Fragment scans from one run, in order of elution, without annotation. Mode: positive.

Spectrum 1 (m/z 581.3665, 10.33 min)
mz	Int.
80.950	3
216.924	4
581.366	100

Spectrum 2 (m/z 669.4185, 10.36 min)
mz	Int.
206.893	4
216.925	6
666.775	6
667.122	7
667.452	47
667.613	3
667.688	15
667.787	39
669.419	100

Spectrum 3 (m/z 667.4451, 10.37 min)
mz	Int.
157.127	4
175.129	4
226.949	6
282.287	4
664.441	7
665.407	4
667.452	100

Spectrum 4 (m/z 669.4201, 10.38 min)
mz	Int.
80.951	3
216.920	5
226.956	3
666.782	17
666.943	4
667.120	14
667.451	100
667.687	16
667.788	81
669.421	98

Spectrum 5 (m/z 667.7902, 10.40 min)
mz	Int.
80.950	3
117.090	3
216.930	4
226.953	5
280.266	4
667.787	100

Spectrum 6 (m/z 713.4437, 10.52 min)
mz	Int.
216.927	4
710.801	7
711.144	9
711.470	11
713.442	100

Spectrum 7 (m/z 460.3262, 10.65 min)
mz	Int.
90.977	5
158.963	3
194.028	20
195.037	5
457.329	4
460.326	100

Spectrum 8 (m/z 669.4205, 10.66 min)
mz	Int.
158.965	4
200.955	3
216.924	7
226.953	5
666.933	4
667.173	3
667.452	6
667.781	3
669.420	100

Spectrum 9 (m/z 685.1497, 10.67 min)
mz	Int.
216.920	14
226.955	23
681.944	29
682.123	19
682.198	100
682.451	43
682.702	52
682.955	17
683.216	14

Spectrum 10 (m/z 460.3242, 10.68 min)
mz	Int.
90.978	7
158.964	5
184.891	5
194.024	6
441.531	5
457.271	5
457.312	7
460.324	100

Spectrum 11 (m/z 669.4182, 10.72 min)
mz	Int.
158.966	4
216.923	6
669.419	100

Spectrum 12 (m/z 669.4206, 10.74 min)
mz	Int.
216.926	3
226.950	8
634.398	3
669.417	100

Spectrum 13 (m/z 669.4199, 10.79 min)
mz	Int.
216.925	4
226.951	7
669.419	100

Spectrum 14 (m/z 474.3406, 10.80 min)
mz	Int.
208.046	14
209.051	5
471.332	12
474.342	100

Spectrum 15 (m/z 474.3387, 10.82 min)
mz	Int.
80.950	3
90.978	4
208.044	15
209.053	5
211.047	4
471.331	9
474.342	100

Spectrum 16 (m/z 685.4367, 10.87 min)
mz	Int.
685.437	100
685.703	2

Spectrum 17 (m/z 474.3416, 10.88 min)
mz	Int.
90.978	2
177.083	2
184.892	2
208.044	16
209.053	7
210.057	2
373.192	2
471.345	3
474.340	100

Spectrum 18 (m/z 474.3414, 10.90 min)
mz	Int.
90.981	1
158.969	1
208.044	13
209.050	8
471.331	2
472.332	1
474.341	100

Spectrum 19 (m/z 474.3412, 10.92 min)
mz	Int.
208.044	14
209.051	8
210.049	1
211.045	1
471.332	1
474.342	100

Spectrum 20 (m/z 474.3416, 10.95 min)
mz	Int.
208.044	20
209.052	9
210.051	1
471.329	1
474.342	100

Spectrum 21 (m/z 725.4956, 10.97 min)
mz	Int.
216.923	3
685.436	100
686.443	46
687.442	9
688.452	3
721.981	4
722.230	4
722.476	7
722.730	6
725.495	37

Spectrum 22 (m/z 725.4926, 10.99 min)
mz	Int.
226.951	7
685.435	100
686.438	45
687.438	9
706.484	11
706.817	6
721.973	9
722.227	9
722.480	18
725.496	62

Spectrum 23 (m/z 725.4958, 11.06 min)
mz	Int.
216.921	3
226.954	3
685.435	25
686.443	9
721.979	4
722.229	13
722.478	15
722.724	8
723.224	4
725.493	100

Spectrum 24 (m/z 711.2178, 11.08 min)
mz	Int.
117.090	19
206.896	15
216.923	44
226.954	17
644.605	14
708.178	25
709.167	19
709.492	17
711.225	100

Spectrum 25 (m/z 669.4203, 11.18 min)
mz	Int.
158.965	5
226.953	12
287.196	3
666.942	14
667.193	10
667.440	12
667.547	8
667.693	6
669.417	100

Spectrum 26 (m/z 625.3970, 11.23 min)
mz	Int.
90.978	2
393.970	2
455.988	4
477.989	4
540.009	9
541.009	3
558.018	4
622.029	100
623.035	24
625.392	42

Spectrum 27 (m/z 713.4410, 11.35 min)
mz	Int.
710.473	6
713.444	100

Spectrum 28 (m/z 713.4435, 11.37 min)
mz	Int.
692.473	4
713.443	100

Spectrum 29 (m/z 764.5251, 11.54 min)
mz	Int.
226.953	7
751.251	4
751.492	2
762.000	7
762.254	14
762.509	10
762.763	4
762.983	3
764.523	100

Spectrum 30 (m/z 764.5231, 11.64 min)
mz	Int.
158.966	2
226.952	3
670.450	3
762.008	5
762.256	13
762.342	2
762.505	5
762.756	5
764.525	100

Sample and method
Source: Homo sapiens
Instrument: maXis
Preparation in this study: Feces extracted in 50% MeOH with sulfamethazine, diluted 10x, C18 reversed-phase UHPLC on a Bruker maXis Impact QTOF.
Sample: clinical group: HIV infection with opioid and methamphetamine addiction; method: C18 RP-UHPLC, Bruker maXis Impact; treatment: with buffer; extract: 50% methanol; material: feces
Study: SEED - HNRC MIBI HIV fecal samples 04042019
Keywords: CMI, SEED, HIV, fecal, Human
